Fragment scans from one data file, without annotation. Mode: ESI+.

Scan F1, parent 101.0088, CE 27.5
peak_list <- data.frame(peak_mz = c(59.0612, 82.0144, 82.9985, 83.0150, 84.0120, 101.0089),
  relInt = c(4.33, 8.29, 8.10, 29.93, 4.33, 100.00))

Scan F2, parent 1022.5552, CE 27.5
peak_list <- data.frame(peak_mz = c(79.0549, 81.0342, 81.0706, 93.0705, 136.0619, 267.1588, 335.2585, 698.4486, 842.4960, 860.5042, 1022.5475),
  relInt = c(2.10, 3.90, 2.60, 2.50, 100.00, 3.60, 3.70, 4.40, 2.20, 3.90, 2.30))

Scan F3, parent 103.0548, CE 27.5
peak_list <- data.frame(peak_mz = c(50.0160, 51.0238, 53.0395, 55.0188, 56.9656, 60.0816, 60.9585, 71.0025, 77.0394, 81.0343, 95.0497, 103.0547),
  relInt = c(0.80, 4.00, 30.00, 1.80, 1.90, 1.10, 1.70, 1.60, 8.10, 3.40, 30.10, 100.00))

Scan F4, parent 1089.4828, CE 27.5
peak_list <- data.frame(peak_mz = c(425.1631, 426.1682, 439.1346, 441.1933, 453.1530, 467.1716, 468.1786, 469.1898, 481.1471, 495.1652, 496.1699, 555.2246, 583.2192, 584.2220, 615.2451, 642.2324, 643.2385, 644.2401),
  relInt = c(6.90, 4.70, 8.50, 21.20, 10.50, 16.89, 9.60, 7.40, 10.70, 12.30, 20.20, 17.90, 56.98, 6.10, 4.90, 15.70, 100.00, 6.60))

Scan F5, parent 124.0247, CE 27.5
peak_list <- data.frame(peak_mz = c(82.9985, 101.0089, 119.0193),
  relInt = c(4.60, 43.80, 100.00))

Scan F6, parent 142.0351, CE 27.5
peak_list <- data.frame(peak_mz = c(52.6529, 58.4287, 70.6383, 101.0085, 119.0190, 142.0359),
  relInt = c(24.10, 24.00, 83.50, 33.20, 100.00, 32.59))

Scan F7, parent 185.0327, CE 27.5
peak_list <- data.frame(peak_mz = c(51.0189, 71.5007, 119.0192, 120.0202),
  relInt = c(22.90, 48.51, 87.40, 100.00))

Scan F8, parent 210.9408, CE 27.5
peak_list <- data.frame(peak_mz = c(52.5130, 66.2430, 70.6221, 79.9789, 112.8961, 119.6429, 127.1991, 210.9403),
  relInt = c(32.10, 33.20, 100.00, 31.88, 75.29, 34.79, 31.40, 74.17))

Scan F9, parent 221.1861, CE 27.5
peak_list <- data.frame(peak_mz = c(60.0817, 104.1075),
  relInt = c(3.70, 100.00))

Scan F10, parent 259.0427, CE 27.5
peak_list <- data.frame(peak_mz = c(67.0550, 69.0341, 79.9546, 84.0813, 85.0293, 92.0071, 97.0292, 98.0968, 138.0550, 157.0648, 161.0594, 185.0590, 189.0545, 213.0538, 215.1396, 231.0650, 259.0424),
  relInt = c(1.70, 2.90, 2.40, 3.60, 1.90, 1.70, 2.40, 5.40, 3.30, 1.80, 1.80, 2.10, 2.00, 3.10, 3.80, 2.50, 100.00))

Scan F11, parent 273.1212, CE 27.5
peak_list <- data.frame(peak_mz = c(74.0972, 112.0527, 130.0630, 156.0422),
  relInt = c(2.90, 2.90, 2.30, 100.00))

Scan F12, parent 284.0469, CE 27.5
peak_list <- data.frame(peak_mz = c(56.9657, 70.0661, 98.9759, 101.0090, 116.9863, 119.0193, 135.0305, 152.0569, 153.0404, 177.0096, 201.0090, 217.0411, 219.0202, 225.0086, 243.0201, 260.9997, 261.0308, 279.0060),
  relInt = c(2.60, 3.30, 10.30, 3.40, 3.90, 5.40, 3.30, 42.41, 2.60, 12.50, 2.60, 2.60, 17.60, 2.40, 8.70, 3.10, 100.00, 4.30))

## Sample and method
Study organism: Phyllostachys edulis
Acquired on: Q Exactive
Project: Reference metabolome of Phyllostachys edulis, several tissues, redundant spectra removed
